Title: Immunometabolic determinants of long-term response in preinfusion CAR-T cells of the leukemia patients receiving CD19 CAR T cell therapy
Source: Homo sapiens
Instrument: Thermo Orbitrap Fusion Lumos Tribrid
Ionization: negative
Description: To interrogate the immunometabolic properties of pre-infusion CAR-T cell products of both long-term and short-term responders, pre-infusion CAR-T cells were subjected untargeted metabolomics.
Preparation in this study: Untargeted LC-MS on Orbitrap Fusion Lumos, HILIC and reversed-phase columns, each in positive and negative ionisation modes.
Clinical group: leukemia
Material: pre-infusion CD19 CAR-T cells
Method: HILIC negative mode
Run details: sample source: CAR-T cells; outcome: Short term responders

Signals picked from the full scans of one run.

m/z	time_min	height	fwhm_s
202.809	9.94	3.2e4	6
178.292	9.94	3.2e4	5
124.122	9.95	2.0e5	10
202.090	9.97	2.1e5	16
96.971	9.97	3.2e4	7
202.058	9.98	9.2e4	6
352.922	9.98	2.5e4	21
100.004	9.99	1.1e5	33
112.999	9.99	2.8e5	8
175.025	9.99	1.2e5	4
128.035	10.00	1.7e5	5
96.973	10.02	4.3e4	7
78.961	10.03	2.8e4	8
91.030	10.06	1.4e5	3
112.999	10.07	2.7e5	7
88.004	10.07	2.3e5	5
129.056	10.09	1.5e5	22
106.041	10.09	1.3e5	15
115.040	10.10	1.7e5	4
88.004	10.11	2.4e5	7
128.035	10.11	1.8e5	4
202.061	10.11	1.5e5	6
91.030	10.12	1.5e5	4
109.041	10.14	1.3e5	34
202.058	10.15	1.2e5	11
201.683	10.15	4.5e4	16
112.999	10.19	2.6e5	7
115.040	10.19	1.8e5	3
85.004	10.20	2.2e5	5
101.024	10.20	1.4e5	20
133.014	10.21	1.9e5	7
175.025	10.21	1.2e5	3
257.028	10.21	3.0e4	3
236.978	10.21	2.5e4	27
124.122	10.22	1.7e5	3
128.035	10.22	1.6e5	4
109.041	10.23	1.5e5	5
202.090	10.24	1.6e5	4
124.122	10.26	1.7e5	2
88.004	10.27	2.2e5	4
103.004	10.27	1.0e5	2
115.040	10.28	1.7e5	4
202.044	10.28	3.7e4	7
202.476	10.30	5.7e4	4
201.687	10.30	5.2e4	4
202.109	10.30	3.9e4	4
132.868	10.30	2.7e4	74
121.030	10.31	1.6e5	8
202.061	10.31	1.1e5	11
179.038	10.31	6.0e4	70
87.009	10.32	1.6e5	9
202.049	10.33	2.9e4	14
88.004	10.35	2.1e5	3
115.040	10.35	1.7e5	6
78.961	10.35	2.5e4	14
116.035	10.36	1.2e5	15
188.949	10.36	3.1e4	30
122.025	10.38	9.3e4	374
128.035	10.39	1.6e5	9
85.004	10.41	2.5e5	10
91.030	10.41	1.9e5	18
124.122	10.43	1.8e5	19
201.686	10.43	4.7e4	4
201.352	10.43	3.8e4	4
202.809	10.43	3.6e4	5
121.030	10.44	1.6e5	15
112.999	10.45	2.6e5	9
87.009	10.45	1.6e5	11
202.051	10.45	2.5e4	3
98.025	10.46	2.2e5	37
115.040	10.46	1.6e5	4
108.020	10.47	2.7e4	26
134.036	10.49	4.0e4	46
100.004	10.49	1.1e5	16
115.040	10.50	1.6e5	3
82.030	10.51	4.6e4	38
202.090	10.52	1.6e5	12
86.025	10.52	4.8e4	107
122.036	10.53	5.0e4	28
113.036	10.53	4.6e4	101
136.052	10.53	4.5e4	29
124.052	10.53	3.7e4	49
121.041	10.53	2.5e4	30
107.025	10.54	4.6e4	25
107.036	10.54	2.9e4	49
128.035	10.55	1.6e5	3
98.025	10.56	2.6e5	22
83.025	10.56	2.5e5	26
116.035	10.56	1.3e5	21
127.051	10.56	3.8e4	127
132.057	10.56	2.6e4	49
112.999	10.57	2.5e5	4
125.036	10.57	5.9e4	102
148.052	10.57	3.6e4	21
99.020	10.58	6.1e4	114
88.004	10.59	2.3e5	19
202.061	10.59	1.1e5	36
202.474	10.59	4.9e4	7
85.004	10.60	2.8e5	10
91.030	10.60	1.7e5	19
202.047	10.60	3.6e4	5
115.040	10.62	1.7e5	8
124.122	10.63	1.7e5	5
201.682	10.63	3.0e4	5
128.035	10.65	1.7e5	5
124.122	10.69	1.7e5	3
291.989	10.69	8.5e4	37
247.956	10.70	5.8e4	63
112.999	10.71	2.6e5	6
115.040	10.71	1.7e5	5
128.035	10.72	1.8e5	6
202.058	10.72	6.6e4	22
85.004	10.75	2.4e5	3
112.999	10.76	2.6e5	3
202.090	10.77	1.5e5	9
242.927	10.77	2.8e4	19
85.004	10.78	2.3e5	12
270.848	10.78	2.6e4	46
202.054	10.79	5.0e4	7
96.973	10.79	2.8e4	30
240.871	10.80	3.3e4	74
91.030	10.81	1.6e5	8
88.004	10.82	2.4e5	8
202.475	10.82	4.0e4	25
112.999	10.84	2.7e5	4
124.122	10.84	1.9e5	114
202.090	10.84	1.6e5	5
240.970	10.84	5.5e4	65
336.887	10.84	4.5e4	66
368.825	10.84	2.6e4	74
115.040	10.85	1.9e5	7
292.913	10.85	1.2e5	94
308.887	10.85	4.5e4	75
286.898	10.85	3.8e4	102
266.947	10.85	2.8e4	25
208.921	10.86	7.4e4	67
330.869	10.86	3.8e4	46
352.851	10.86	2.5e4	35
88.004	10.87	2.4e5	6
87.009	10.88	1.6e5	12
202.090	10.88	1.6e5	9
128.035	10.89	1.7e5	2
122.025	10.89	1.1e5	35
112.999	10.92	2.8e5	5
223.020	10.92	3.2e4	86
96.976	10.92	3.1e4	4
91.030	10.93	1.4e5	2
127.001	10.93	7.3e4	139
238.902	10.93	2.9e4	11
128.035	10.95	1.7e5	5
96.976	10.95	4.1e4	10
242.966	10.96	3.3e4	65
202.473	10.98	3.1e4	5
85.004	10.99	1.9e5	4
201.683	11.01	3.2e4	4
236.971	11.02	1.2e5	147
88.004	11.04	2.8e5	14
122.025	11.06	1.3e5	6
114.020	11.07	1.5e5	74
116.035	11.07	1.3e5	18
124.040	11.09	1.5e5	89
202.090	11.09	1.3e5	10
87.009	11.10	2.0e5	4
91.030	11.11	1.6e5	13
202.055	11.16	5.2e4	8
85.004	11.18	2.0e5	7
96.976	11.18	3.6e4	62
135.051	11.19	9.9e4	155
201.683	11.19	3.8e4	26
157.062	11.20	2.7e4	101
87.009	11.21	2.2e5	5
88.004	11.24	2.8e5	8
144.030	11.24	3.0e4	141
202.061	11.26	8.9e4	7
124.040	11.27	1.7e5	11
152.047	11.27	3.0e4	36
95.025	11.28	2.2e5	92
140.035	11.29	5.0e4	138
124.040	11.30	1.7e5	2
116.035	11.30	1.6e5	9
85.004	11.31	2.2e5	11
83.025	11.31	1.6e5	4
151.051	11.32	4.8e4	112
174.829	11.33	3.0e4	63
134.052	11.34	2.5e4	9
202.103	11.35	4.0e4	3
220.996	11.35	3.3e4	40
202.050	11.35	2.9e4	8
87.009	11.36	2.3e5	15
83.025	11.38	1.6e5	4
115.051	11.42	6.9e4	112
120.057	11.43	4.4e4	123
159.078	11.43	3.2e4	66
101.036	11.43	2.9e4	102
199.036	11.43	2.8e4	212
368.900	11.44	4.9e4	36
136.052	11.45	3.5e4	27
122.036	11.45	3.2e4	25
88.004	11.46	2.7e5	16
109.041	11.46	2.0e5	39
